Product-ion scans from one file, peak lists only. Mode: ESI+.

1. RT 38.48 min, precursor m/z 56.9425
56.9402	100
42.0324	14

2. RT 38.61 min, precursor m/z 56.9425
55.9342	100
56.9419	22
56.0490	19
56.9645	14
57.0514	2

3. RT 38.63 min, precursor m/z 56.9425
56.9426	100
54.9370	5
41.0259	4

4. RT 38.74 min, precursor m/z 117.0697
71.9294	100
72.9371	83
88.9317	25
115.0526	7
91.0545	6
67.9356	6
72.9865	5
55.9345	5
44.9919	4
84.9377	3
43.0178	3
117.0701	3

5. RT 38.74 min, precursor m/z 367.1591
269.1880	100
367.1574	25
287.1985	20
169.0986	9
123.0779	9
175.1082	7
264.9863	6
231.1676	6
159.1145	5
135.1159	5
157.0987	5
322.0607	4
74.0040	4
308.1122	4
292.7565	4
219.1327	4
55.0173	4
82.0653	4

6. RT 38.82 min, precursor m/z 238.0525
97.9688	100
122.9885	91
82.9563	54
120.9721	33
177.0738	32
146.9869	31
71.0507	30
192.0995	25
56.9666	25
91.0534	24
86.0945	24
70.9576	18
196.9821	15
196.0722	14
125.0067	14
191.8512	14
195.1235	13
162.0506	11

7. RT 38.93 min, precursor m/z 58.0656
42.0338	100
43.0431	47
58.0658	46
55.9347	14

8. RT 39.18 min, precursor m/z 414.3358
414.3340	100
369.4534	10
126.0895	9
181.0820	9
110.0700	9
299.1388	8
269.1089	7
279.8134	7
392.6715	7
43.0178	7
238.1503	7
369.9602	7
187.1430	7
370.2085	6
159.0778	6
85.0620	6
204.8642	6
86.0944	6

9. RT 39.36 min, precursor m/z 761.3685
761.3669	100
213.0838	10
655.3202	10
606.2888	7
605.7863	7
70.0665	5
752.8489	5
706.1172	4
686.9557	4
559.5781	4
743.1606	4
540.2664	4
195.1349	4
175.1150	4
646.3033	3
419.2327	3
312.1588	3
214.0874	3

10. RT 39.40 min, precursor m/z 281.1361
191.0152	100
219.0469	82
146.9882	82
140.9966	58
119.8732	54
126.9837	48
281.1334	46
196.0384	43
71.0512	43
154.9778	40
246.0827	40
175.0158	39
85.0255	36
225.0169	35
237.0547	35
235.1627	35
95.0872	34
176.9967	33

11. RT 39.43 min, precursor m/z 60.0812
44.0501	100
45.0575	48
60.0809	37
43.0194	26
40.0253	13
44.0207	11
45.0293	8
44.3386	4

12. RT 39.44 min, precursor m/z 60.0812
44.0502	100
43.0192	32
45.0584	28
42.0350	22
60.0821	22
43.0382	13
44.0246	7

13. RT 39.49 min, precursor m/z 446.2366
207.0902	100
208.0947	77
446.2418	50
212.1468	37
211.1419	22
100.1106	22
193.0856	20
303.0860	15
186.1413	14
115.0740	13
157.1000	13
115.9607	11
367.1462	11
285.0324	10
399.7762	9
213.1465	9
400.1527	9
362.7325	9

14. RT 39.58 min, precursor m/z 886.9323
886.9308	100
804.3918	43
424.1703	32
277.1172	31
803.8876	26
739.8671	19
739.3619	19
295.1286	18
406.1573	17
166.0841	14
804.8885	14
259.0894	13
625.8131	12
401.2024	11
523.2368	11
72.0807	9
740.3746	8
201.1207	8

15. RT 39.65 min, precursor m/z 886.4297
886.4328	100
803.8901	40
739.3616	26
277.1175	26
424.1678	25
295.1238	21
804.3997	19
166.0854	17
201.1223	16
259.0899	14
790.4026	13
523.2360	13
877.4186	12
477.7526	10
800.3905	10
877.9089	10
124.0862	10
790.1594	9

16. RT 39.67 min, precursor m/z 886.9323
886.9234	100
804.3875	62
424.1709	40
804.8818	31
790.3964	26
674.8354	25
790.1533	24
870.3679	24
775.3835	22
791.1556	21
561.7860	20
739.8752	20
790.9049	19
789.7028	19
804.3168	17
426.1700	17
739.9316	16
278.1212	16

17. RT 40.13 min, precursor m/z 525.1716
193.9200	100
443.1211	49
113.9646	48
234.9455	36
363.1607	35
154.9906	22
331.2229	15
159.0265	15
155.0837	15
345.1422	13
109.0635	10
296.0595	9
251.0823	8
411.1298	8
175.1157	8
212.9258	8
506.7978	8
507.2209	7

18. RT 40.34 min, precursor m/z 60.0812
44.0503	100
45.0582	51
60.0792	5
43.0168	3

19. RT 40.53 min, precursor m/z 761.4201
367.1982	100
213.1212	30
368.1952	7
754.7331	6
86.0947	6
155.0774	6
677.3817	5
740.8810	5
214.1199	5
741.0409	5
718.5044	5
752.8542	5
681.7900	4
143.1160	4
322.1452	4
322.1789	4
549.2887	3
531.2659	3

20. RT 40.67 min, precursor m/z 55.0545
53.0388	100

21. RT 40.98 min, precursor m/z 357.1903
154.0562	100
295.0759	95
84.0805	91
137.0561	87
105.9403	82
280.9980	81
294.0887	80
217.0247	78
99.0431	76
205.0821	75
237.9870	74
95.0846	72
259.1671	69
85.0271	67
285.1667	66
197.0754	62
111.0255	60
95.0445	58

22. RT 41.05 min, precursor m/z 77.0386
50.0159	100
46.9866	89
51.0244	34
50.0427	4

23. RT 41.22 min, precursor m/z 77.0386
46.9885	100
51.0241	97
51.4379	21
51.4276	7
51.0544	2
47.0152	2

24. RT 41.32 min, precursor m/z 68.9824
41.0382	100
52.9393	65
65.9647	63
42.0334	51
53.0382	46
41.1075	15
41.3125	15
41.4463	9
52.9598	5
41.3277	3

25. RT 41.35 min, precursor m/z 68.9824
40.4943	100
42.0340	93
41.0407	75
41.1627	24
42.0644	4

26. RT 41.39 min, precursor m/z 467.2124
236.0998	100
208.0937	62
235.0968	49
207.0903	25
307.1705	20
322.1238	17
353.1813	12
467.2180	10
304.1099	9
306.1692	9
46.0651	8
291.1548	7
194.0879	6
426.1198	6
291.1859	5
175.1169	5
449.2029	5
156.0752	5

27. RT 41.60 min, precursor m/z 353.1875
275.2076	100
353.1903	25
109.1029	19
252.0897	12
57.0695	6
119.0854	5
60.0789	5
127.1121	5
304.1666	5
111.0413	4
276.2149	4
187.0729	4
261.0290	4
181.0775	4
307.0674	4
149.0930	4
43.0183	4
282.0971	4

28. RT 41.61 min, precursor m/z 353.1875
275.2076	100
109.1017	16
353.1863	10
252.0864	8
195.0963	7
151.0554	6
133.0992	6
271.8088	5
111.0735	5
163.0759	5
149.0947	4
123.0381	4
241.1554	4
181.0812	4
169.1138	4
67.0553	4
195.0071	4
263.0707	4

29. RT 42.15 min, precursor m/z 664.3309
488.2958	100
664.3311	78
331.1277	41
659.3284	26
129.0981	25
632.2348	21
632.2656	19
653.9312	18
388.1192	17
294.1926	17
148.0869	16
155.0772	16
619.2590	15
439.2111	15
142.9359	15
597.6854	14
348.8588	14
552.2134	14

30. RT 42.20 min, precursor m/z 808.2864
271.2032	100
693.2881	78
253.1916	46
288.2301	32
440.1171	27
538.0816	13
747.0150	12
660.1608	12
715.8463	12
272.2039	10
479.5869	10
423.0850	10
110.0687	9
142.9352	9
802.1723	8
694.2863	8
98.0663	8
119.0829	7

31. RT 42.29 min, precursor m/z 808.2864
693.2891	100
271.2040	97
538.0827	50
489.0766	46
440.1168	43
694.2752	31
288.2294	24
710.4064	20
423.0907	19
661.3317	18
539.0775	15
253.1889	14
711.8737	14
802.6483	14
352.3199	14
799.8892	14
786.3477	13
402.2728	12

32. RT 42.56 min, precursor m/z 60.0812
44.0504	100
43.0184	36
45.0576	36
60.0801	21
43.0376	11
44.2597	3
44.1153	2

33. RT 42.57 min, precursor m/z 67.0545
41.0390	100
40.0184	25
67.0551	23
41.0267	14
41.0634	3

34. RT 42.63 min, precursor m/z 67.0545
41.0388	100
52.0313	23
41.0273	19
67.0547	15

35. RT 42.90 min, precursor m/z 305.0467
245.0234	100
173.0031	22
305.0452	21
247.0351	14
201.0325	11
164.8690	7
169.0510	6
220.1746	6
287.1095	6
273.1198	6
107.0574	6
180.0984	5
201.9875	5
277.0466	5
117.0711	5
285.0333	5
199.0201	4
167.0354	4

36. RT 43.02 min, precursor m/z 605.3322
605.3318	100
357.1783	79
251.1498	11
427.0804	10
485.1158	9
480.2498	9
204.1472	9
488.6688	8
546.1240	8
550.7235	7
288.8878	6
86.0965	6
335.9538	5
223.1539	5
437.2294	5
358.1794	5
352.0635	4
417.1290	4

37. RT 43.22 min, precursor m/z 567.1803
391.1401	100
508.7210	10
337.1577	8
507.1497	8
567.1809	7
123.1144	6
392.1476	6
548.6932	6
270.9937	6
344.1416	5
88.0376	5
469.2080	5
361.0720	4
131.1151	4
239.0955	4
219.0907	4
115.0768	4
391.0416	4

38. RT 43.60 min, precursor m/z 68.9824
41.0384	100
42.0342	87
55.9337	12
42.0565	5

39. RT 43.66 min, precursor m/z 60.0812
44.0499	100
43.0176	45
45.0570	40
60.0807	39
44.1337	7
43.2891	5
43.2773	4

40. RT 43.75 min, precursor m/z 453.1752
277.1407	100
217.0299	46
259.1285	19
237.1453	16
272.7993	15
339.1597	13
308.1442	12
283.0843	11
233.0464	11
189.1395	10
373.1634	10
181.0806	10
60.0808	9
169.0495	9
299.1377	9
197.0730	9
235.1301	8
305.0924	8

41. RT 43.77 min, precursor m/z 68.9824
41.0400	100

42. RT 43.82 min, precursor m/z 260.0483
260.0461	100
245.0225	44
217.0238	11
196.0725	11
144.9930	10
218.0340	8
246.0278	8
94.9781	8
225.0764	8
132.9926	7
56.9656	6
154.0639	6
232.0498	4
87.1014	4
106.1164	4
84.0815	3
198.9673	2
189.0510	2

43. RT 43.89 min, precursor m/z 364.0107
184.1634	100
145.0829	100
99.0432	86
364.0106	83
275.0682	82
185.0697	72
105.0678	64
67.0573	64
336.3242	62
217.1252	57
300.1059	53
215.9915	51
180.0252	51
121.0979	50
288.0278	49
152.1115	49
299.9406	49
97.0647	47

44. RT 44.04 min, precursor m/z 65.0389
63.0242	100
65.0384	53

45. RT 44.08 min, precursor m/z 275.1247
158.9754	100
129.0689	15
91.0533	13
257.1110	12
166.8699	6
205.0985	5
122.9968	5
57.0320	5
53.9368	4
107.0467	4
215.0037	4
121.0986	4
67.0527	4
108.9728	3
196.9921	3
145.8729	3
188.9978	3
149.0016	3

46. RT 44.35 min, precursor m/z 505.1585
275.0638	100
185.0941	47
263.0852	11
167.0842	10
276.0644	8
264.0891	8
487.1610	6
265.0875	5
443.1771	4
463.1013	4
469.1402	4
401.1630	3
288.2007	3
399.1844	3
329.1965	2
383.1353	2
445.1472	2
116.9473	2

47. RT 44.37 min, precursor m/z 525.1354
285.0691	100
465.0971	58
241.0791	20
421.1081	15
235.0402	14
507.1084	10
163.0745	8
466.1009	7
463.1178	7
286.0728	5
377.1175	4
237.0193	3
185.0943	3
181.0847	3
223.0959	2
422.1100	2
419.1254	2
481.1285	2

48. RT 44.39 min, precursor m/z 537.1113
253.0350	100
185.0935	33
431.1359	25
167.0837	24
475.1286	18
225.0040	16
307.0508	15
297.0273	14
429.1348	12
519.1155	11
477.1068	11
251.0272	10
254.0389	9
433.1131	8
457.1184	6
254.0150	6
252.0376	5
287.0580	5

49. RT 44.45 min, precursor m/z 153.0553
43.0176	100
135.0426	74
65.0378	57
93.0326	34
79.0532	9
96.0523	8
67.0530	7
94.0395	7
107.0474	6
77.0378	6
151.0524	5
55.0541	4
66.0414	4
124.0466	4
90.9915	3
83.0482	3
109.0567	3
95.0458	3

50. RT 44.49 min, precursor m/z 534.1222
429.1337	100
473.1226	43
251.0343	36
517.1125	30
431.1117	23
295.0230	19
475.1016	15
253.0133	15
455.1120	12
385.1440	10
428.1297	9
250.0274	8
516.1097	7
488.1097	7
235.0398	7
454.1071	7
472.1256	6
444.1195	6

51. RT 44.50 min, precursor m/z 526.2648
350.2306	100
285.0685	30
286.0722	27
287.0641	20
466.1015	18
351.2327	13
102.0900	10
167.0842	8
241.0788	8
422.1088	5
84.0803	4
508.1093	4
467.1015	3
464.1218	3
223.0915	3
253.0383	2
185.0952	2
163.0738	2

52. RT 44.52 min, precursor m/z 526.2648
350.2303	100
287.0634	27
285.0689	23
466.0996	18
286.0734	18
102.0900	13
351.2339	11
167.0839	11
422.1104	8
242.0812	8
241.0776	5
84.0794	5
236.0423	3
508.1112	3
100.1114	3
464.1225	3
163.0738	2
164.0748	2

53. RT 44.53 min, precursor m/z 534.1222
429.1335	100
473.1237	34
251.0340	26
517.1129	23
431.1125	23
455.1114	15
295.0238	14
475.1032	14
253.0131	13
385.1448	9
488.1105	9
428.1270	8
250.0279	7
387.1234	6
400.1297	6
411.1236	5
398.1182	5
165.0885	5

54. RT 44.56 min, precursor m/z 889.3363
519.1519	100
889.3314	77
617.1182	29
475.1569	26
377.0219	16
431.1682	10
235.0609	9
520.1574	7
649.2254	5
279.0533	5
811.3492	5
705.5447	4
181.0810	4
578.0798	4
704.3439	4
836.4254	4
618.1234	4
885.6385	4

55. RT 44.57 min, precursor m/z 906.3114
535.1246	100
536.1263	90
167.0837	35
537.1248	22
517.1111	13
518.1190	11
474.1198	9
899.0179	9
831.6057	9
393.9938	8
430.1310	8
534.1135	8
678.6450	6
721.8519	6
828.2058	6
726.5997	6
885.6539	6
782.9954	6

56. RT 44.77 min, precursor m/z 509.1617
195.9182	100
177.9471	58
427.1089	40
235.0609	36
329.1347	32
347.1527	31
156.9866	22
193.9175	21
345.1479	21
262.1384	21
295.2075	19
113.9615	18
115.9644	18
280.8557	14
428.1032	14
279.0525	14
376.0616	13
290.0525	12

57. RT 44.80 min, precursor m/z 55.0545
54.9376	100
53.9392	80
55.0199	13
55.4458	5

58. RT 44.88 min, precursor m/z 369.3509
369.3517	100
109.1000	55
175.1469	53
147.1158	53
135.1168	51
309.1984	37
93.0695	37
310.0343	34
71.0842	30
85.0273	29
243.0300	28
121.1017	27
83.0864	26
161.1311	25
245.2220	24
291.1960	23
137.1325	22
95.0834	22

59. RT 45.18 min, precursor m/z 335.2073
253.0110	100
95.0434	93
181.1195	92
165.0916	79
219.0819	78
249.0187	78
247.8823	76
107.0856	69
256.8798	69
197.0804	68
171.1129	65
81.0697	65
209.0216	65
70.0652	65
233.0212	56
227.0803	55
213.0367	52
227.1777	51

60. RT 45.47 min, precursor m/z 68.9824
42.0429	100
41.0400	85
41.0689	3

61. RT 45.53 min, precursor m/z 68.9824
41.0387	100
42.0342	53
41.0023	11
41.0630	2

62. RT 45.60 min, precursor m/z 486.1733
486.1708	100
228.1362	82
100.1124	23
266.1488	13
217.0302	8
77.0402	8
400.1509	7
179.0919	7
469.1605	7
468.1547	7
333.9441	7
307.1820	7
388.1589	7
253.9394	6
250.1156	6
267.1512	6
215.1349	5
350.1470	5

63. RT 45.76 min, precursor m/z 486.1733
486.1721	100
228.1378	50
266.1493	17
259.0417	13
468.1542	11
226.1790	10
376.1448	7
241.0237	7
107.0464	6
229.1382	6
199.0227	6
310.1364	6
171.0102	6
469.1838	5
140.0694	5
356.0235	5
338.7926	5
260.0419	4

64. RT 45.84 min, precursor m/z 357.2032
357.2023	100
237.9876	15
95.0480	15
114.0654	12
281.7877	12
169.0906	11
43.0187	11
151.1154	11
249.1309	11
267.1385	11
270.0262	10
298.0580	10
159.1180	10
268.9939	9
311.1464	9
85.0274	9
241.1523	8
311.1907	8

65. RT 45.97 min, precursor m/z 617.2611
600.2526	100
291.1316	61
617.2559	50
599.2442	30
469.2183	26
584.2597	24
286.1304	23
558.2445	22
299.1417	21
585.2734	18
301.1158	18
285.1228	17
582.2305	17
314.1194	16
122.1054	16
464.2098	14
300.1050	14
239.1243	14

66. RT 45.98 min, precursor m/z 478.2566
184.0730	100
104.1068	63
478.2572	28
295.1877	11
284.1747	9
284.2456	7
159.1024	6
460.2421	6
321.0729	6
283.1663	6
342.2219	5
105.1079	5
258.1046	4
432.2433	4
301.2496	4
114.0280	4
60.0802	4
381.1587	3

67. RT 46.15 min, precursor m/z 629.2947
629.2969	100
299.1365	39
120.0827	34
626.5152	30
616.4863	29
568.2393	28
219.1487	26
275.1990	26
585.2729	25
563.2523	23
562.0078	20
209.0766	20
324.1507	19
286.1281	19
623.1626	16
274.0632	16
463.2105	14
327.1292	14

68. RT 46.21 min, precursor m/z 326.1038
267.0681	100
249.0563	22
201.0338	19
219.0458	12
221.0595	12
241.0277	11
163.0185	9
171.0100	7
185.0952	7
285.0756	7
239.0704	6
193.0268	6
223.0367	6
242.1342	6
268.0663	6
207.9828	6
256.8187	6
262.1848	6

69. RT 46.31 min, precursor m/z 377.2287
377.2274	100
204.1069	19
165.0912	16
166.0960	13
171.1153	12
337.0701	11
149.0944	10
74.0241	10
298.7909	10
137.0930	9
69.0322	9
359.2132	9
231.1375	8
55.0180	8
99.0801	8
275.0690	7
287.1501	7
341.1497	7

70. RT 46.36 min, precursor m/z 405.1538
405.1530	100
335.1467	17
162.9992	14
175.1431	14
285.6899	12
293.1284	11
125.0954	11
337.1773	11
313.0839	11
387.1372	11
175.1178	11
316.1510	11
185.0924	11
217.0323	10
161.0938	10
268.0956	10
301.0446	9
181.0068	9

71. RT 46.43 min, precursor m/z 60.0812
44.0501	100
45.0581	33
60.0817	30
43.0191	9

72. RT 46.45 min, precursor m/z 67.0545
41.0390	100
41.0758	4

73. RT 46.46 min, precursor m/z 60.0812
44.0505	100
43.0185	92
45.0577	48
60.0800	17
43.0490	3
44.1235	3
42.0351	2

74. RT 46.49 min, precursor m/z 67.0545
67.0551	100
41.0386	38
50.0158	13

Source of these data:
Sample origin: Homo sapiens
Mass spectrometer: 6545 Q-TOF LC/MS
Project: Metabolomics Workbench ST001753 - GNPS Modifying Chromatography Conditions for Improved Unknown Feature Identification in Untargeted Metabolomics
